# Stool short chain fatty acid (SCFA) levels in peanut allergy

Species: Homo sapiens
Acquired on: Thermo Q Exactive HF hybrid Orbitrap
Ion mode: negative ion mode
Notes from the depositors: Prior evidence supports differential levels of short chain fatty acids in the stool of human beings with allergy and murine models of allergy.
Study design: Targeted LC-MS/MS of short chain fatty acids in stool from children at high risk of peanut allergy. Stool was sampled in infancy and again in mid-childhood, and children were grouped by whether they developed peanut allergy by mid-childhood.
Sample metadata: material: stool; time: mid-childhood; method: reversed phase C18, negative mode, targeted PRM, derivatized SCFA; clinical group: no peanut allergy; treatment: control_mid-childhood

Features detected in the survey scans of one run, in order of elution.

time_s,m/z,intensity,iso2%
531,236.9953,1.2e4,-
531,156.8939,6.3e3,-
531,324.8587,6.0e3,-
531,222.9107,6.9e3,-
532,301.0316,8.0e3,-
532,429.8597,6.4e3,-
532,284.9804,6.0e3,-
532,321.9036,5.8e3,-
532,249.9636,7.1e3,-
532,277.0114,1.1e4,-
532,307.8906,7.9e3,-
532,221.8421,6.7e3,-
532,242.8745,6.5e3,-
532,425.0257,6.1e3,-
532,488.8287,5.9e3,-
532,253.1081,5.8e3,-
533,276.1605,7.8e3,-
533,403.8785,7.0e3,-
533,333.0544,6.6e3,-
533,433.8715,6.2e3,-
533,164.9960,6.0e3,-
533,322.1408,2.1e4,-
533,218.9882,1.8e4,-
533,181.9754,9.8e3,-
533,275.9061,6.1e3,-
533,170.9865,1.7e4,-
533,304.9173,8.5e3,-
533,333.0379,8.5e3,-
533,325.0122,7.3e3,-
533,259.9337,7.3e3,-
533,162.9979,6.9e3,-
533,343.9061,6.6e3,-
533,249.0153,6.1e3,-
534,217.1633,2.3e4,-
534,174.9980,9.7e3,-
534,159.1017,9.4e3,-
534,235.8601,2.1e4,-
534,343.0024,6.9e3,-
534,283.0575,6.7e3,-
534,241.0720,6.1e3,-
534,266.9898,1.1e4,-
534,377.0443,7.3e3,-
534,176.9513,7.1e3,-
534,307.8750,6.9e3,-
534,259.8559,8.1e3,-
534,191.0192,7.8e3,-
534,226.9002,6.6e3,-
534,451.0226,6.5e3,-
535,209.9207,7.9e3,-
535,333.9382,6.1e3,-
535,437.0984,9.4e3,-
535,256.8463,8.8e3,-
535,195.0044,7.7e3,-
535,234.9833,7.4e3,-
535,399.9200,6.5e3,-
535,193.9261,6.5e3,-
535,229.9937,1.0e4,-
535,207.0245,6.6e3,-
535,150.9459,6.6e3,-
536,367.0398,7.5e3,-
536,227.9664,6.3e3,-
536,324.1726,7.1e3,-
536,224.9210,6.2e3,-
536,154.9272,6.1e3,-
536,312.9729,1.2e4,-
536,305.9177,6.4e3,-
537,299.0322,8.4e3,-
537,228.9083,7.1e3,-
537,219.0447,1.6e4,-
537,235.8612,2.1e4,-
537,237.1105,1.4e4,-
537,174.9973,1.0e4,-
537,309.9969,9.9e3,-
537,317.8303,8.9e3,-
537,405.0005,8.0e3,-
537,207.8771,6.9e3,-
537,395.0147,6.1e3,-
538,302.0913,1.4e4,-
538,185.0060,7.5e3,-
538,242.8745,7.0e3,-
538,243.9468,6.9e3,-
538,360.9935,6.8e3,-
538,305.2156,6.4e3,-
538,365.0030,1.2e4,-
538,362.9411,6.7e3,-
538,159.0653,5.9e3,-
538,334.1022,1.2e4,-
538,329.1103,1.1e4,-
538,207.9842,7.5e3,-
538,183.0067,6.8e3,-
539,344.1444,1.6e4,-
539,240.9902,1.4e4,-
539,221.8421,7.6e3,-
539,241.0720,7.1e3,-
539,184.8890,6.9e3,-
539,495.0287,6.9e3,-
539,329.0430,6.6e3,-
539,162.9980,6.4e3,-
539,170.9866,1.7e4,-
539,341.1255,8.3e3,-
539,156.8939,7.2e3,-
539,343.0023,7.2e3,-
539,150.9459,6.3e3,-
539,380.9993,8.6e3,-
539,267.9088,1.1e4,-
539,209.9207,9.5e3,-
539,157.0497,7.8e3,-
539,309.0144,6.0e3,-
540,220.9839,7.6e3,-
540,207.8772,6.7e3,-
540,230.9086,6.3e3,-
540,221.9025,7.5e3,-
540,201.1127,7.4e3,-
540,275.9060,7.4e3,-
540,278.9899,6.4e3,-
540,155.8646,6.6e3,-
540,257.1857,6.5e3,-
540,182.8993,1.8e4,-
540,300.9919,1.5e4,-
540,292.0107,7.0e3,-
541,268.0762,1.5e4,-
541,228.9083,7.2e3,-
541,349.0291,8.4e3,-
541,228.9633,7.4e3,-
541,200.9190,7.1e3,-
541,283.0574,6.9e3,-
541,207.9841,6.6e3,-
541,235.9901,2.2e4,-
541,166.9259,8.8e3,-
541,294.9985,7.1e3,-
541,202.9967,6.1e3,-
541,199.0018,9.5e3,-
542,311.0162,8.1e3,-
542,224.9210,7.9e3,-
542,302.8990,7.3e3,-
542,301.0316,7.3e3,-
542,174.9968,1.0e4,-
542,185.0024,8.9e3,-
542,196.9464,7.9e3,-
542,227.0110,6.9e3,-
542,374.9901,6.6e3,-
542,235.8609,2.1e4,-
542,343.0223,7.5e3,-
542,375.0286,7.1e3,-
542,377.0242,7.0e3,-
542,409.0506,6.9e3,-
542,226.9004,5.9e3,-
543,347.2439,2.5e4,-
543,329.8385,1.6e4,-
543,337.1870,9.8e3,-
543,333.8983,6.9e3,-
543,170.9865,1.6e4,-
543,230.8997,6.0e3,-
543,355.0034,8.4e3,-
543,235.0033,7.6e3,-
543,333.0542,7.4e3,-
543,212.9977,7.1e3,-
543,403.8784,6.9e3,-
543,343.0025,6.0e3,-
543,245.0044,7.9e3,-
543,339.9084,7.1e3,-
543,309.0143,6.8e3,-
543,208.0723,6.4e3,-
544,207.9841,7.2e3,-
544,287.0123,6.3e3,-
544,433.8714,6.0e3,-
544,209.9206,8.4e3,-
544,401.1215,2.0e4,-
544,367.0397,7.4e3,-
544,305.2156,6.2e3,-
544,261.0165,1.8e4,-
544,388.1826,1.1e4,-
544,342.1768,7.7e3,-
544,304.9173,7.6e3,-
544,286.9760,7.4e3,-
544,259.9337,5.9e3,-
545,299.0264,9.0e3,-
545,226.9176,6.7e3,-
545,281.0253,6.1e3,-
545,195.0048,6.7e3,-
545,425.0257,6.5e3,-
545,286.9121,6.3e3,-
545,265.0305,9.9e3,-
545,327.9918,7.2e3,-
545,307.8906,6.9e3,-
545,322.8868,6.9e3,-
545,375.0285,6.6e3,-
545,228.9633,6.5e3,-
546,368.8897,1.1e4,-
546,164.9960,6.7e3,-
546,242.0136,6.2e3,-
546,281.1372,2.7e4,-
546,308.1563,1.5e4,-
546,230.9086,6.8e3,-
546,283.1343,8.9e3,-
546,186.9287,8.0e3,-
546,159.0653,7.1e3,-
546,349.0292,6.8e3,-
546,207.9841,6.6e3,-
546,295.0210,9.5e3,-
546,459.0110,6.8e3,-
546,299.0323,6.6e3,-
547,253.1081,2.6e4,-
547,249.0190,9.0e3,-
547,356.0234,8.5e3,-
547,436.8770,7.2e3,-
547,311.0162,6.8e3,-
547,208.0723,6.0e3,-
547,347.0131,9.8e3,-
547,285.0367,9.5e3,-
547,209.9208,9.2e3,-
547,395.0147,8.0e3,-
547,377.0443,7.2e3,-
548,201.9319,7.5e3,-
548,399.9199,7.1e3,-
548,251.0924,7.0e3,-
548,187.8881,6.5e3,-
548,170.9865,1.5e4,-
548,324.0170,8.2e3,-
548,214.9936,7.7e3,-
548,376.9858,7.2e3,-
548,229.9008,6.4e3,-
548,443.0959,1.1e4,-
548,283.9469,9.4e3,-
548,355.0033,8.2e3,-
548,302.8991,7.4e3,-
548,221.9025,7.3e3,-
548,333.8982,7.2e3,-
548,207.9844,6.7e3,-
548,185.0271,6.5e3,-
549,248.0042,1.1e4,-
549,324.1758,1.0e4,-
549,372.9941,5.9e3,-
549,381.2033,1.6e4,-
549,415.1374,1.4e4,-
549,305.0028,6.7e3,-
549,207.8772,6.9e3,-
549,419.0163,6.2e3,-
549,235.8612,2.1e4,-
549,234.9340,9.1e3,-
549,275.9061,7.2e3,-
550,423.0078,1.0e4,-
550,160.8918,8.1e3,-
550,311.0163,7.9e3,-
550,228.9633,7.5e3,-
550,221.8421,6.8e3,-
550,267.0261,9.8e3,-
550,374.0138,7.5e3,-
550,299.0997,2.1e4,-
550,441.0204,6.9e3,-
551,214.0482,7.1e3,-
551,235.0033,6.8e3,-
551,459.0475,6.5e3,-
551,274.0779,1.0e4,-
551,349.0291,8.8e3,-
551,207.9841,6.9e3,-
551,245.0891,1.6e4,-
551,159.8929,9.1e3,-
551,235.8626,1.7e4,-
551,170.9865,1.6e4,-
551,219.0082,9.1e3,-
551,265.0305,8.3e3,-
551,243.9468,8.2e3,-
551,327.1802,8.1e3,-
551,443.0162,6.2e3,-
552,418.9965,1.0e4,-
552,399.0264,8.9e3,-
552,360.9934,7.0e3,-
552,263.0118,2.0e4,-
552,283.9132,1.9e4,-
552,255.0061,1.0e4,-
552,296.8903,1.0e4,-
552,292.9866,1.7e4,-
552,297.0367,1.4e4,-
552,236.7588,1.4e4,-
552,333.9380,1.4e4,-
552,256.9853,1.4e4,-
552,370.9950,1.2e4,-
552,195.0048,1.1e4,-
552,204.9888,9.5e3,-
553,243.0059,2.2e4,-
553,312.1721,1.7e4,-
553,421.0125,1.5e4,-
553,447.0109,8.0e3,-
553,176.8165,2.7e4,-
553,385.0104,2.3e4,-
553,181.9757,1.3e4,-
553,257.0015,1.3e4,-
553,235.0198,2.7e4,-
553,309.1535,2.3e4,-
553,208.9838,2.2e4,-
553,319.0223,2.1e4,-
553,248.0798,1.9e4,-
554,320.9976,2.6e4,-
554,152.9959,2.5e4,-
554,303.0274,2.3e4,-
554,292.1632,2.0e4,-
554,216.9925,1.9e4,-
554,196.9463,1.8e4,-
554,190.9467,1.3e4,-
554,285.0165,2.6e4,-
554,334.9974,2.6e4,-
554,224.9988,2.5e4,-
554,354.0783,2.3e4,-
554,285.0004,2.3e4,-
554,389.0768,2.3e4,-
554,283.0489,2.3e4,-
554,397.0304,2.3e4,-
554,455.1724,1.7e4,-
554,423.1664,1.7e4,-
554,310.9961,1.7e4,-
554,321.1765,1.6e4,-
555,312.1417,2.7e4,-
555,346.0796,2.2e4,-
555,248.9985,2.1e4,-
555,254.9895,1.9e4,-
555,284.1313,1.8e4,-
555,176.9596,1.8e4,-
555,264.9343,1.6e4,-
555,171.0655,1.6e4,-
555,220.9125,1.5e4,-
555,365.0039,1.5e4,-
555,441.0206,1.2e4,-
555,289.1536,2.7e4,-
555,421.8837,2.0e4,-
555,387.0097,1.8e4,-
555,241.1356,2.7e4,-
555,271.0212,2.4e4,-
555,487.1786,2.4e4,-
555,339.0530,2.3e4,-
555,310.1627,1.9e4,-
555,174.9975,1.7e4,-
555,216.0127,1.6e4,-
555,305.0027,1.5e4,-
556,457.0644,2.7e4,-
556,306.1436,2.2e4,-
556,209.9349,1.5e4,-
556,261.0164,1.4e4,-
556,198.9222,1.1e4,-
556,385.0903,2.6e4,-
556,152.0343,9.9e3,-
557,244.0879,2.4e4,-
557,241.8823,1.8e4,-
557,154.9952,1.2e4,-
557,153.9323,1.1e4,-
557,180.8989,8.1e3,-
557,252.9162,2.1e4,-
557,327.9739,1.3e4,-
557,168.8354,1.2e4,-
557,174.9256,1.1e4,-
557,235.0032,9.8e3,-
557,339.9086,1.1e4,-
557,382.1449,9.9e3,-
557,155.8732,9.8e3,-
557,160.8411,9.6e3,-
557,196.9837,8.6e3,-
557,248.0041,8.3e3,-
557,293.8849,1.2e4,-
557,215.0132,1.1e4,-
557,233.9466,9.7e3,-
557,309.0144,8.2e3,-
557,162.8382,8.2e3,-
557,249.0190,7.4e3,-
558,190.9931,1.8e4,-
558,301.9183,1.3e4,-
558,223.9017,1.3e4,-
558,316.9865,1.2e4,-
558,281.0256,9.2e3,-
558,245.0044,7.6e3,-
558,213.1037,7.0e3,-
558,203.8439,8.5e3,-
558,279.0262,7.1e3,-
558,299.0997,1.3e4,-
558,187.0381,9.7e3,-
558,296.8902,9.5e3,-
558,294.0101,9.0e3,-
558,408.9925,7.1e3,-
558,459.0111,6.9e3,-
558,274.0780,1.2e4,-
558,168.0294,1.1e4,-
558,198.9221,1.1e4,-
558,405.0005,9.2e3,-
558,377.0242,8.9e3,-
558,234.1579,8.7e3,-
558,188.8869,6.7e3,-
559,199.8044,1.4e4,-
559,170.9866,1.3e4,-
559,241.0720,8.5e3,-
559,219.8622,7.4e3,-
559,399.0261,7.0e3,-
559,234.9117,8.5e3,-
559,207.8775,5.8e3,-
559,235.8615,2.0e4,-
559,170.8324,1.7e4,-
559,174.9973,1.3e4,-
559,313.0318,1.2e4,-
559,241.8919,1.1e4,-
559,495.0288,1.0e4,-
559,174.9140,9.6e3,-
559,277.0111,7.5e3,-
